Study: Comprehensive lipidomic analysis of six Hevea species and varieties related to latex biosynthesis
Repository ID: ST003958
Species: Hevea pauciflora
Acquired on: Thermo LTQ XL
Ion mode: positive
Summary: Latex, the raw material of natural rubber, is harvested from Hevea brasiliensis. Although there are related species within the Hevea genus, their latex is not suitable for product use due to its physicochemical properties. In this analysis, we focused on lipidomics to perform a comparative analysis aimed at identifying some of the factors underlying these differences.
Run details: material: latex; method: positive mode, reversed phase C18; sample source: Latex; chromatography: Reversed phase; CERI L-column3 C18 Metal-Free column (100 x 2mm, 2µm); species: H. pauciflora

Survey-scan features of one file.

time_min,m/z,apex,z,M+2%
12.06,309.3,8.2e3,-,-
12.06,341.1,6.1e3,-,-
12.06,519.2,2.1e3,-,-
12.09,371.1,6.5e3,-,-
12.14,281.1,3.2e3,-,-
12.14,415.1,3.1e3,-,-
12.14,209.1,2.4e3,-,-
12.15,283.3,3.4e3,-,-
12.16,349.2,2.2e3,-,-
12.19,1011.0,3.8e3,-,-
12.19,519.2,2.3e3,-,-
12.19,487.3,2.3e3,-,-
12.23,359.0,4.4e3,-,-
12.23,203.1,2.6e3,-,-
12.26,1011.5,6.0e3,-,-
12.27,596.2,2.1e3,-,-
12.28,341.1,5.3e3,-,-
12.28,368.4,2.9e3,-,-
12.28,1006.8,2.6e3,-,-
12.30,415.0,5.9e3,-,-
12.30,790.4,4.1e3,-,-
12.30,485.4,3.6e3,-,-
12.30,731.4,3.3e3,-,-
12.30,225.0,2.1e3,-,-
12.30,431.3,2.0e3,-,-
12.32,580.6,4.0e3,1,-
12.32,753.4,3.6e3,-,-
12.36,209.1,3.0e3,-,-
12.36,583.2,2.1e3,-,-
12.36,621.2,2.0e3,-,-
12.37,487.3,2.8e3,-,-
12.37,519.2,2.6e3,-,-
12.37,349.2,2.5e3,-,-
12.39,341.1,6.0e3,-,-
12.39,231.1,1.8e3,-,-
12.40,791.2,3.6e3,-,-
12.43,745.3,4.0e3,-,-
12.44,698.2,5.5e3,-,-
12.45,485.4,3.6e3,-,-
12.46,504.1,2.0e3,-,-
12.53,341.1,6.0e3,-,-
12.53,1135.0,4.1e3,-,-
12.53,372.1,2.2e3,-,-
12.60,1135.5,3.1e3,-,-
12.60,519.2,2.8e3,-,-
12.64,223.1,6.5e3,-,-
12.64,341.1,6.4e3,-,-
12.65,219.2,3.1e3,-,-
12.69,532.3,3.1e3,-,-
12.71,790.4,5.0e3,-,-
12.72,429.1,6.7e3,-,-
12.72,331.2,3.2e3,-,-
12.75,503.1,6.2e3,-,-
12.76,297.1,3.6e3,-,-
12.77,1258.6,6.4e3,-,-
12.77,584.5,5.0e3,-,-
12.77,532.4,3.9e3,-,-
12.83,310.3,3.7e3,-,-
12.83,596.2,2.4e3,-,-
12.86,445.1,4.0e3,-,-
12.94,534.6,4.7e3,-,-
12.99,221.1,2.7e3,-,-
12.99,225.0,2.4e3,-,-
13.05,489.3,4.9e3,-,-
13.05,283.3,2.3e3,-,-
13.08,582.6,3.3e3,-,-
13.08,249.1,1.8e3,-,-
13.21,693.5,6.7e3,1,-
13.21,716.5,4.4e3,-,-
13.21,865.2,4.3e3,1,-
13.21,483.4,3.2e3,-,-
13.22,716.2,8.2e3,-,-
13.22,341.1,6.4e3,-,-
13.22,487.3,2.4e3,-,-
13.22,415.2,2.1e3,-,-
13.24,534.6,2.9e3,-,-
13.24,281.1,2.5e3,-,-
13.24,1142.0,1.8e3,-,-
13.25,688.5,3.7e3,-,-
13.27,687.2,4.2e3,-,-
13.27,227.1,2.3e3,-,-
13.28,744.4,3.2e3,-,-
13.28,565.3,3.2e3,-,-
13.34,209.1,5.2e3,-,-
13.34,560.6,3.7e3,-,-
13.34,762.3,3.3e3,-,-
13.35,1050.7,2.9e3,-,-
13.37,1303.3,2.4e3,-,-
13.38,341.1,6.6e3,-,-
13.38,249.1,2.1e3,-,-
13.41,519.2,3.0e3,-,-
13.44,209.1,7.0e3,-,-
13.44,223.1,6.6e3,-,-
13.54,281.1,3.9e3,-,-
13.59,823.6,8.1e3,-,-
13.59,231.2,7.9e3,-,-
13.59,616.5,4.5e3,1,-
13.59,395.4,3.7e3,-,-
13.61,393.3,4.9e3,-,-
13.61,519.2,3.4e3,-,-
13.61,639.2,3.0e3,-,-
13.61,356.1,2.1e3,-,-
13.62,299.1,6.2e3,-,-
13.62,1146.6,3.3e3,-,-
13.64,231.2,9.4e3,-,-
13.64,415.0,5.4e3,-,-
13.64,824.6,4.4e3,-,-
13.64,414.3,3.0e3,-,-
13.64,990.8,2.6e3,-,-
13.68,219.2,3.0e3,-,-
13.73,784.5,4.4e3,-,-
13.73,756.5,4.0e3,-,-
13.73,1106.7,3.8e3,-,-
13.80,955.6,4.4e3,-,-
13.80,700.5,3.1e3,-,-
13.85,445.1,4.5e3,-,-
13.86,297.1,3.5e3,-,-
13.86,800.7,2.5e3,-,-
13.87,341.1,6.6e3,-,-
13.89,638.4,3.0e3,-,-
13.92,762.3,3.6e3,-,-
13.93,1020.8,2.9e3,1,-
13.95,219.2,2.9e3,-,-
13.95,727.4,2.4e3,-,-
13.95,249.1,2.0e3,-,-
13.98,546.5,9.1e3,1,-
14.01,467.2,3.5e3,-,-
14.01,519.2,3.3e3,-,-
14.02,902.7,3.0e3,-,-
14.07,638.4,8.9e3,1,-
14.07,313.3,2.8e3,-,-
14.07,717.2,2.7e3,-,-
14.07,1002.7,2.7e3,-,-
14.08,616.5,4.9e3,-,-
14.08,745.3,3.7e3,-,-
14.09,297.1,3.4e3,-,-
14.11,430.1,2.4e3,-,-
14.12,415.1,4.1e3,-,-
14.14,341.1,5.8e3,-,-
14.14,807.2,2.4e3,-,-
14.16,221.1,3.6e3,-,-
14.16,219.2,3.0e3,-,-
14.17,716.2,7.9e3,-,-
14.20,338.3,4.2e3,-,-
14.20,312.3,3.9e3,-,-
14.20,225.0,2.9e3,-,-
14.22,519.2,3.2e3,-,-
14.22,331.2,2.9e3,-,-
14.23,790.4,4.3e3,-,-
14.26,960.8,3.7e3,-,-
14.30,338.3,9.3e3,1,-
14.30,738.2,2.8e3,-,-
14.37,1028.6,3.7e3,-,-
14.37,203.2,1.6e3,-,-
14.44,597.4,6.5e3,-,-
14.44,204.1,5.4e3,-,-
14.58,532.4,3.4e3,-,-
14.61,219.2,3.2e3,-,-
14.61,883.3,2.0e3,-,-
14.64,487.3,2.2e3,-,-
14.65,595.2,5.1e3,-,-
14.70,327.3,7.5e3,-,-
14.70,612.5,5.6e3,-,-
14.70,341.1,5.3e3,-,-
14.70,299.1,4.0e3,-,-
14.70,717.2,3.0e3,-,-
14.71,225.0,2.3e3,-,-
14.76,340.3,6.4e3,-,-
14.76,762.3,3.3e3,-,-
14.76,441.3,3.1e3,-,-
14.76,527.3,1.9e3,-,-
14.83,749.4,7.8e3,-,-
14.83,677.4,4.6e3,-,-
14.90,615.4,5.0e3,-,-
14.97,445.1,4.2e3,-,-
14.97,313.3,3.1e3,-,-
15.04,249.1,2.6e3,-,-
15.04,315.3,2.4e3,-,-
15.18,595.2,5.4e3,-,-
15.18,231.2,3.1e3,-,-
15.18,281.1,2.7e3,-,-
15.38,801.6,7.0e3,-,-
15.38,219.2,6.6e3,-,-
15.38,306.3,4.1e3,-,-
15.38,762.5,3.0e3,-,-
15.38,509.3,2.7e3,-,-
15.50,519.2,3.5e3,-,-
15.50,249.1,2.6e3,-,-
15.50,738.2,2.1e3,-,-
15.53,851.6,5.0e3,-,-
15.53,255.2,1.6e3,-,-
15.56,888.5,7.8e3,-,-
15.56,871.5,7.4e3,-,-
15.56,281.1,3.6e3,-,-
15.61,519.2,7.2e3,-,-
15.61,916.5,4.2e3,-,-
15.61,647.4,4.2e3,-,-
15.64,670.5,5.4e3,-,-
15.64,687.2,4.3e3,-,-
15.64,225.1,2.6e3,-,-
